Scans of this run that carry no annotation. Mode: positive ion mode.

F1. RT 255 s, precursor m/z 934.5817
m/z;RelativeIntensity [%]
71.0737;1
86.0971;19
95.0163;1
104.1076;1
125.0001;10
147.0473;1
184.0735;100
185.0770;3
876.5259;18
877.5318;6

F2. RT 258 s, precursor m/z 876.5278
m/z;RelativeIntensity [%]
71.0737;1
86.0971;18
104.1076;1
125.0001;10
184.0735;100
185.0770;3
876.5282;15

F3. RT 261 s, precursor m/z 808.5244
m/z;RelativeIntensity [%]
60.0816;3
71.0737;1
86.0971;19
104.1075;3
125.0001;11
184.0735;100
185.0771;5
772.5486;9
773.5467;2
808.5234;9

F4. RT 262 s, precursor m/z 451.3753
m/z;RelativeIntensity [%]
57.0708;1
59.0612;30
60.0645;1
60.0815;1
71.0863;1
78.9413;1
81.0704;1
85.1019;1
89.0601;1
114.0917;16
124.0297;1
155.0710;1
353.0262;1
451.3759;100

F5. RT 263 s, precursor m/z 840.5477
m/z;RelativeIntensity [%]
60.0816;4
71.0737;2
86.0971;19
98.9844;1
104.1076;2
125.0000;10
184.0734;100
185.0770;3
657.5044;1
840.5558;11

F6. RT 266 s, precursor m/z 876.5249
m/z;RelativeIntensity [%]
71.0736;2
86.0971;22
104.1075;2
125.0001;11
146.9820;1
184.0734;100
185.0771;3
543.4006;1
657.5076;4
817.4756;2
876.5322;20

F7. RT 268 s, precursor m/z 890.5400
m/z;RelativeIntensity [%]
71.0737;2
86.0970;22
104.1073;2
125.0001;10
146.9818;3
184.0734;100
185.0770;5
669.5049;1
671.5217;4
707.5118;1
822.5580;1
831.4779;2
890.5475;15

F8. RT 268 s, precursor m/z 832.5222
m/z;RelativeIntensity [%]
60.0817;4
81.0706;3
86.0970;35
125.0000;9
146.9818;21
184.0734;100
185.0771;10
613.4799;37
614.4841;12
756.5573;3
773.4342;9
773.5752;5
774.5645;4
832.5198;35

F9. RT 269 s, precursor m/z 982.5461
m/z;RelativeIntensity [%]
71.0736;2
86.0971;20
98.9846;2
104.1074;2
125.0000;13
184.0734;100
185.0770;4
982.5480;21

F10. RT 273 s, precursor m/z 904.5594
m/z;RelativeIntensity [%]
71.0736;1
86.0971;22
104.1074;2
125.0001;10
184.0735;100
185.0770;5
904.5607;11

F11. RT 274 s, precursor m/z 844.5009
m/z;RelativeIntensity [%]
59.0611;2
60.0817;4
71.0736;1
86.0971;22
87.1004;2
98.9842;1
104.1075;2
125.0002;11
146.9821;2
184.0735;100
185.0770;6
661.4755;2
844.4938;10

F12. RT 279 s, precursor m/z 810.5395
m/z;RelativeIntensity [%]
60.0817;4
71.0737;1
86.0971;19
104.1074;1
125.0001;10
184.0734;100
185.0772;4
627.4999;1
810.5414;15

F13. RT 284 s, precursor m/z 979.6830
m/z;RelativeIntensity [%]
86.0971;10
91.9292;2
125.0002;5
184.0735;36
509.3242;100
510.3281;18

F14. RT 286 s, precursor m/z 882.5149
m/z;RelativeIntensity [%]
71.0736;2
86.0970;21
87.1001;1
104.1074;2
125.0000;11
184.0735;100
185.0769;6
410.4720;3
411.4752;3
413.2669;3
493.3518;2
846.5366;1
850.5513;1

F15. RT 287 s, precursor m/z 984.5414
m/z;RelativeIntensity [%]
71.0738;1
77.0061;1
86.0971;23
91.9368;1
98.9850;1
104.1082;3
125.0000;11
184.0735;100
185.0777;5
198.0898;1
984.5415;13

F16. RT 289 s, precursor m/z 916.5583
m/z;RelativeIntensity [%]
71.0738;1
86.0971;19
98.9846;1
104.1075;2
125.0001;11
147.0472;1
184.0735;100
185.0774;4
848.5551;2
880.5886;2
881.5718;2
916.5593;13

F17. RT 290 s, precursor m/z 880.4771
m/z;RelativeIntensity [%]
71.0736;2
86.0971;20
104.1074;1
125.0001;10
184.0734;100
185.0770;4
219.1740;1
696.5240;1
848.5594;2

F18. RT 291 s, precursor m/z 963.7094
m/z;RelativeIntensity [%]
86.0970;7
109.1017;3
125.0002;4
127.1119;11
184.0735;31
327.2530;19
328.2566;2
349.2349;13
493.3502;100
494.3535;18

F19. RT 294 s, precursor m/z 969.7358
m/z;RelativeIntensity [%]
71.0736;2
86.0970;19
124.9998;10
127.1121;7
147.0474;3
184.0734;78
185.0767;2
327.2528;13
349.2337;11
493.3502;100
494.3547;12
499.3758;25
500.3781;4
934.4789;2

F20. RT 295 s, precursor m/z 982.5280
m/z;RelativeIntensity [%]
71.0734;2
86.0971;22
98.9845;2
104.1073;2
125.0000;14
184.0735;100
185.0773;6
198.0889;2
946.5559;2
982.5334;22

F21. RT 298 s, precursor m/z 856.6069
m/z;RelativeIntensity [%]
60.0817;4
71.0737;1
86.0970;17
104.1074;2
125.0000;11
184.0734;100
185.0768;5
674.4370;3
780.5504;2
806.5714;7
807.5666;2
824.5782;4

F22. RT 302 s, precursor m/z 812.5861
m/z;RelativeIntensity [%]
60.0816;3
71.0736;1
86.0971;18
104.1075;1
125.0001;9
184.0734;100
185.0769;4
780.5535;12
781.5568;4

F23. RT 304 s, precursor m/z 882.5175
m/z;RelativeIntensity [%]
71.0738;2
86.0970;22
98.9844;1
104.1075;2
125.0000;11
184.0734;100
185.0772;5
846.5272;2
882.5093;13

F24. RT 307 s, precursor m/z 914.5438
m/z;RelativeIntensity [%]
71.0737;2
86.0971;19
98.9847;1
104.1074;2
125.0001;11
184.0735;100
185.0769;3
846.5356;1
850.5928;1
878.5607;2
914.5440;13

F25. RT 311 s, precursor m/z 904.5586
m/z;RelativeIntensity [%]
71.0736;2
86.0971;18
104.1075;2
125.0001;9
184.0735;100
185.0770;3
904.5632;16

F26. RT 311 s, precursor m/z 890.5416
m/z;RelativeIntensity [%]
71.0737;2
86.0971;19
104.1075;2
125.0001;9
184.0734;100
185.0771;3
198.0892;3
639.4944;2
671.5219;1
822.5615;1
832.6074;4
854.5715;2
890.5465;11

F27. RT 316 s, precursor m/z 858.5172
m/z;RelativeIntensity [%]
60.0816;4
71.0736;1
86.0971;21
104.1074;3
125.0001;10
184.0735;100
185.0773;3
198.0896;2
800.5805;6
822.5408;2
858.5147;12

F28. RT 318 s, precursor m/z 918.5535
m/z;RelativeIntensity [%]
71.0733;1
86.0971;20
87.1000;1
98.9846;2
104.1075;2
125.0001;12
184.0735;100
185.0771;7
186.0784;1
918.5557;13

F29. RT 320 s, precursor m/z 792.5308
m/z;RelativeIntensity [%]
59.0610;2
60.0816;4
71.0734;2
86.0971;25
125.0001;9
184.0735;100
185.0770;3
756.5519;2
792.5297;24

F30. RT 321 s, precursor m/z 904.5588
m/z;RelativeIntensity [%]
71.0737;2
86.0971;18
87.1001;1
98.9845;1
104.1074;1
125.0001;11
184.0735;100
185.0772;3
904.5618;18

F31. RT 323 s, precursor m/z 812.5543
m/z;RelativeIntensity [%]
60.0816;4
71.0737;1
86.0971;19
104.1075;2
125.0001;10
184.0734;100
185.0773;3
780.5486;2
812.5573;13

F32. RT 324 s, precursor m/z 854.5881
m/z;RelativeIntensity [%]
60.0815;2
71.0735;1
81.0705;2
86.0971;27
125.0002;12
146.9822;5
184.0735;100
185.0772;8
671.5222;26
672.5272;7
795.5112;12
796.5217;4
835.5974;4
854.5893;23

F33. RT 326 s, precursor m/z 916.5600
m/z;RelativeIntensity [%]
71.0735;2
86.0970;20
98.9842;1
104.1076;2
125.0001;10
184.0735;100
185.0771;4
469.3694;20
470.3741;7
526.4852;1
848.5521;1
880.5732;2
916.5569;14

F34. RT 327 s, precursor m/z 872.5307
m/z;RelativeIntensity [%]
71.0736;2
86.0971;18
104.1076;1
125.0000;11
184.0735;100
185.0770;5
814.5533;2
872.5314;9

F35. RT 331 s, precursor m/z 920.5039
m/z;RelativeIntensity [%]
71.0737;2
86.0971;19
104.1076;1
125.0001;11
184.0735;100
185.0772;5
846.5462;1
884.5191;2
920.5042;10

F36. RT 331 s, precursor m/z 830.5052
m/z;RelativeIntensity [%]
59.0611;1
60.0815;3
71.0736;1
86.0971;19
104.1075;2
125.0001;10
184.0735;100
185.0771;9
186.0787;3
756.5558;4
757.5566;3
811.6019;2
830.4968;4

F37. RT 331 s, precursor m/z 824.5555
m/z;RelativeIntensity [%]
60.0817;3
71.0737;2
86.0971;19
104.1075;2
125.0001;11
184.0735;100
185.0769;3
756.5537;9
757.5587;3
788.5791;5
789.5834;1
824.5598;3

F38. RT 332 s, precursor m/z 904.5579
m/z;RelativeIntensity [%]
71.0737;2
86.0971;18
104.1074;2
125.0001;10
184.0735;100
185.0768;3
904.5606;19

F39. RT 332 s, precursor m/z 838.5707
m/z;RelativeIntensity [%]
60.0816;4
71.0738;2
86.0971;19
87.1005;1
104.1075;2
125.0001;10
184.0735;100
185.0769;5
806.5590;1
838.5711;11

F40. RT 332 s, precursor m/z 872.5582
m/z;RelativeIntensity [%]
71.0737;2
86.0971;17
104.1075;2
125.0001;10
184.0734;100
185.0769;4
872.5548;13

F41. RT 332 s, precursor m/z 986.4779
m/z;RelativeIntensity [%]
71.0738;4
86.0971;25
98.9846;2
104.1074;2
125.0001;14
184.0735;100
185.0783;4
986.4798;20

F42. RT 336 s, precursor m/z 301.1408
m/z;RelativeIntensity [%]
59.0610;2
86.8855;2
106.0658;10
164.9205;2
301.1416;100

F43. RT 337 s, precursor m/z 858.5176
m/z;RelativeIntensity [%]
60.0816;4
71.0736;1
86.0971;18
104.1077;2
125.0001;9
146.9818;1
184.0734;100
185.0773;4
800.5803;13
801.5862;2
858.5085;5

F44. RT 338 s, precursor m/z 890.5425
m/z;RelativeIntensity [%]
71.0737;1
86.0971;18
104.1074;2
125.0001;10
184.0734;100
185.0770;3
890.5439;18

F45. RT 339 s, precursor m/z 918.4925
m/z;RelativeIntensity [%]
71.0736;2
86.0970;21
98.9846;2
104.1071;1
124.9999;12
184.0733;100
185.0771;4
846.5367;2
847.5346;1
882.5076;2
918.4887;10

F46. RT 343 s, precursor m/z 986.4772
m/z;RelativeIntensity [%]
71.0733;2
86.0970;20
98.9845;2
104.1070;2
125.0000;14
184.0734;100
185.0768;5
950.5026;2
986.4797;17

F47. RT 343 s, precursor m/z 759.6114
m/z;RelativeIntensity [%]
59.0499;2
59.0612;2
60.0816;3
71.0736;1
86.0970;16
104.1076;2
125.0000;8
184.0734;100
185.0771;4
299.0612;1
701.5592;12
702.5647;3

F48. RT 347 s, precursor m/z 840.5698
m/z;RelativeIntensity [%]
60.0817;4
71.0736;2
86.0971;18
87.1003;1
104.1075;2
125.0000;10
184.0735;100
185.0770;10
186.0785;1
780.5463;1
807.5652;1
808.5671;2
840.5753;6

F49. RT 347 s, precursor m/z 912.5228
m/z;RelativeIntensity [%]
71.0737;1
86.0971;26
87.1006;1
95.0860;1
104.1074;1
125.0000;11
146.9828;3
184.0735;100
185.0772;7
186.0776;1
657.5103;6
658.5143;2
853.4428;2
912.5306;16

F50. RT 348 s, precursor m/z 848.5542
m/z;RelativeIntensity [%]
60.0816;3
86.0971;21
87.1003;1
125.0001;10
146.9816;2
184.0735;100
185.0769;9
186.0780;2
627.4982;1
757.5576;9
758.5599;6
780.5546;2
812.5759;3
848.5500;3

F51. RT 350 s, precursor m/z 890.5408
m/z;RelativeIntensity [%]
71.0735;1
86.0971;25
104.1074;2
125.0001;14
146.9817;1
184.0735;100
185.0772;5
671.5270;5
831.4861;3
890.5486;18

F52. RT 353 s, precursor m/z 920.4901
m/z;RelativeIntensity [%]
71.0736;2
86.0970;20
87.1002;1
104.1074;1
125.0000;10
184.0734;100
185.0773;5
884.5222;1
920.4895;13

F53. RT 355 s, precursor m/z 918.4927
m/z;RelativeIntensity [%]
71.0736;2
86.0971;21
98.9847;2
104.1075;2
125.0001;12
184.0735;100
185.0772;4
918.4869;13

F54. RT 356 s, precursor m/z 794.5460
m/z;RelativeIntensity [%]
59.0610;2
60.0816;4
71.0733;2
86.0971;22
104.1076;1
125.0000;8
184.0735;100
185.0769;3
794.5459;25

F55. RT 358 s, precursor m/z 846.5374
m/z;RelativeIntensity [%]
71.0737;5
81.0705;4
86.0970;40
95.0857;3
125.0000;11
146.9818;31
184.0734;100
627.4958;32
628.4987;7
756.5552;17
757.5595;4
787.4630;13
788.4638;4
846.5386;34

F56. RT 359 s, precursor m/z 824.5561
m/z;RelativeIntensity [%]
60.0816;4
71.0733;1
86.0971;17
104.1076;2
125.0001;9
184.0734;100
185.0768;3
824.5563;15

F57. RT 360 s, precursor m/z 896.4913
m/z;RelativeIntensity [%]
71.0737;2
86.0970;20
87.1003;1
98.9845;1
104.1075;1
125.0000;12
184.0734;100
185.0769;5
896.4913;11

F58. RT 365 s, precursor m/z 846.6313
m/z;RelativeIntensity [%]
60.0816;2
71.0738;2
86.0971;19
95.0856;1
104.1077;1
125.0001;8
146.9818;7
184.0734;100
185.0767;4
627.4965;9
628.4993;3
756.5535;22
757.5562;6
787.4631;3

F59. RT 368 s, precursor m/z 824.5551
m/z;RelativeIntensity [%]
60.0816;4
71.0736;1
86.0971;18
104.1072;1
125.0001;10
184.0734;100
185.0771;3
824.5563;16

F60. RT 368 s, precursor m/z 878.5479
m/z;RelativeIntensity [%]
71.0737;3
81.0706;3
86.0970;31
93.0704;3
125.0002;12
146.9820;14
184.0735;100
185.0771;7
601.5203;4
627.4949;17
628.5010;4
751.4800;5
810.5629;21
811.5657;8

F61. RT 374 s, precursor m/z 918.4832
m/z;RelativeIntensity [%]
71.0737;3
81.0706;2
86.0971;27
104.1074;2
125.0001;11
146.9818;14
184.0735;100
185.0764;5
611.4611;2
625.4785;9
626.4852;4
859.4043;4
918.4730;26

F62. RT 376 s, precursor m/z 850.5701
m/z;RelativeIntensity [%]
60.0816;4
73.0475;3
86.0971;19
91.0581;4
104.1075;2
125.0001;11
146.9820;2
184.0735;100
185.0771;4
285.0095;3
299.0626;3
355.0697;3
371.1027;3
850.5715;10

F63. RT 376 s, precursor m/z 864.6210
m/z;RelativeIntensity [%]
60.0816;3
71.0735;1
86.0970;16
104.1075;1
125.0001;9
184.0734;100
185.0773;4
806.5705;19
807.5735;5

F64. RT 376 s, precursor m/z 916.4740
m/z;RelativeIntensity [%]
71.0736;3
86.0970;50
95.0860;3
124.9997;11
146.9820;34
184.0734;100
185.0775;6
625.4789;32
626.4849;9
661.4644;3
852.6123;5
857.3976;14
858.3945;3
916.4721;62

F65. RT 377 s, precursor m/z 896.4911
m/z;RelativeIntensity [%]
71.0737;1
86.0971;18
87.1003;1
98.9846;1
104.1076;2
125.0001;12
184.0735;100
185.0770;6
896.4915;15

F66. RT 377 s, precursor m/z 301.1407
m/z;RelativeIntensity [%]
58.9821;1
59.0611;3
74.0971;2
89.0604;1
102.0921;2
106.0654;3
123.1173;1
301.1416;100

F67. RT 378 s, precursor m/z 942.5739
m/z;RelativeIntensity [%]
71.0735;2
86.0971;20
98.9846;1
104.1076;2
125.0001;11
146.9819;1
184.0735;100
185.0771;3
874.5710;2
906.5992;4
907.5868;1
942.5812;10

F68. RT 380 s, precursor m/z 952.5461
m/z;RelativeIntensity [%]
71.0735;2
86.0970;18
124.9999;11
184.0735;100
185.0767;4
894.4942;28
895.5013;9

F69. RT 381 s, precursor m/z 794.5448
m/z;RelativeIntensity [%]
59.0612;3
60.0815;5
86.0971;25
104.1069;2
125.0002;11
184.0734;100
185.0771;5
756.5549;2
757.5587;2
794.5458;21

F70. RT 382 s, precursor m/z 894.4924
m/z;RelativeIntensity [%]
71.0737;1
86.0971;19
98.9845;1
104.1077;1
125.0001;11
184.0735;100
185.0769;3
894.4927;15

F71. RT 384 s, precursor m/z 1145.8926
m/z;RelativeIntensity [%]
242.2477;2
280.2635;4
298.2731;3
316.2842;1
320.2560;7
322.2351;2
356.2328;1
526.4848;3
548.4650;49
549.4681;9
584.4416;100
585.4449;18

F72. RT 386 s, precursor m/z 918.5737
m/z;RelativeIntensity [%]
71.0730;2
86.0971;22
98.9840;1
104.1076;2
125.0001;11
146.9818;2
184.0735;100
185.0771;3
198.0893;4
625.4782;2
626.4954;1
882.6005;2

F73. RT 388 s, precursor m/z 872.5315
m/z;RelativeIntensity [%]
71.0739;1
86.0971;19
104.1078;1
125.0000;10
146.9818;2
184.0734;100
185.0768;3
782.5656;3
808.5847;3
872.5337;10

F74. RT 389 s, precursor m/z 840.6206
m/z;RelativeIntensity [%]
60.0816;4
71.0737;1
86.0970;17
104.1075;1
125.0000;10
184.0733;100
185.0768;3
782.5689;14
783.5729;4
808.5884;1

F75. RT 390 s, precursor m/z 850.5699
m/z;RelativeIntensity [%]
59.0612;4
60.0816;4
71.0736;1
86.0971;23
104.1074;1
125.0001;13
184.0734;100
185.0777;4
850.5731;10

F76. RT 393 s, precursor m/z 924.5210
m/z;RelativeIntensity [%]
71.0737;2
86.0970;19
98.9843;1
104.1075;1
125.0001;11
146.9816;1
184.0734;100
185.0771;6
804.5510;1
924.5247;14

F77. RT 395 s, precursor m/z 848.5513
m/z;RelativeIntensity [%]
59.0611;2
60.0817;3
71.0736;2
86.0971;19
104.1074;2
125.0000;10
146.9820;2
184.0735;100
185.0767;3
665.5085;2
848.5591;14

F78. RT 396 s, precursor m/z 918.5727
m/z;RelativeIntensity [%]
71.0737;2
86.0971;18
104.1075;1
125.0001;10
184.0734;100
185.0770;3
918.5762;17

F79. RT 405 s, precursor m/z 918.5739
m/z;RelativeIntensity [%]
71.0736;2
86.0971;23
98.9844;1
104.1075;2
125.0001;12
146.9816;3
184.0734;100
185.0766;3
595.4732;1
850.4808;3
851.4908;2
918.5759;19

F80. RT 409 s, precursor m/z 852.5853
m/z;RelativeIntensity [%]
60.0816;4
71.0737;1
86.0970;20
104.1076;2
125.0000;10
146.9819;2
184.0734;100
185.0768;3
784.5845;9
785.5861;3
816.6096;4
817.6141;1
852.5781;2

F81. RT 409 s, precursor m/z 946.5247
m/z;RelativeIntensity [%]
71.0737;2
86.0971;19
98.9847;1
104.1075;2
125.0001;11
184.0734;100
185.0772;4
874.5720;4
875.5768;1
878.5180;1
910.5484;4
911.5462;1
946.5246;6

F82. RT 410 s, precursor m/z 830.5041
m/z;RelativeIntensity [%]
60.0816;4
71.0736;2
81.0704;1
86.0970;23
87.1002;2
91.0548;1
125.0001;10
146.9819;10
184.0734;100
185.0771;7
646.4879;4
647.4895;1
770.4797;3
771.4775;2

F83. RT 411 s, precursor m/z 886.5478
m/z;RelativeIntensity [%]
71.0738;2
86.0971;25
104.1077;2
125.0001;10
146.9818;7
184.0735;100
185.0770;4
645.4842;3
668.5958;10
703.5240;3
828.5511;9
829.5521;3
850.5809;3
886.5543;12

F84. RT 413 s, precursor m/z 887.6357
m/z;RelativeIntensity [%]
71.0729;3
86.0971;31
125.0001;11
146.9817;11
184.0735;100
185.0772;7
645.4860;3
646.5019;2
668.5952;29
669.5980;9
704.5630;2
828.5569;12
829.5564;6
830.5470;2

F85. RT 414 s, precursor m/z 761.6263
m/z;RelativeIntensity [%]
60.0816;3
86.0970;15
104.1075;1
125.0000;8
184.0733;100
185.0768;4
367.3360;2
703.5743;11
704.5781;3

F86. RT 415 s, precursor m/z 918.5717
m/z;RelativeIntensity [%]
71.0736;1
86.0971;18
98.9843;1
104.1079;1
125.0000;10
184.0734;100
185.0773;3
918.5756;19

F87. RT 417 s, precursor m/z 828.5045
m/z;RelativeIntensity [%]
60.0816;3
71.0736;2
86.0971;21
104.1074;1
125.0001;11
146.9818;6
184.0734;100
185.0769;3
645.4887;3
769.4761;3

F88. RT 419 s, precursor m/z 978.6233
m/z;RelativeIntensity [%]
86.0970;19
87.1003;1
98.9847;1
104.1072;2
124.9999;10
184.0734;100
185.0768;6
919.5775;8
920.5732;24
921.5750;7

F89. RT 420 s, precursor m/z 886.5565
m/z;RelativeIntensity [%]
71.0737;1
86.0970;17
104.1075;1
125.0000;9
184.0733;100
185.0767;6
827.5760;5
828.5177;11
829.5023;3

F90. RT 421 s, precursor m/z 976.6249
m/z;RelativeIntensity [%]
71.0735;1
86.0970;18
98.9847;1
104.1073;2
125.0000;12
184.0734;100
185.0771;3
918.5742;26
919.5778;9

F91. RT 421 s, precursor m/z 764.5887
m/z;RelativeIntensity [%]
60.0816;4
86.0970;15
104.1076;1
125.0001;9
184.0734;100
185.0770;6
186.0781;2
705.5800;1
706.5381;18
707.5420;5

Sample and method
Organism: Homo sapiens
Study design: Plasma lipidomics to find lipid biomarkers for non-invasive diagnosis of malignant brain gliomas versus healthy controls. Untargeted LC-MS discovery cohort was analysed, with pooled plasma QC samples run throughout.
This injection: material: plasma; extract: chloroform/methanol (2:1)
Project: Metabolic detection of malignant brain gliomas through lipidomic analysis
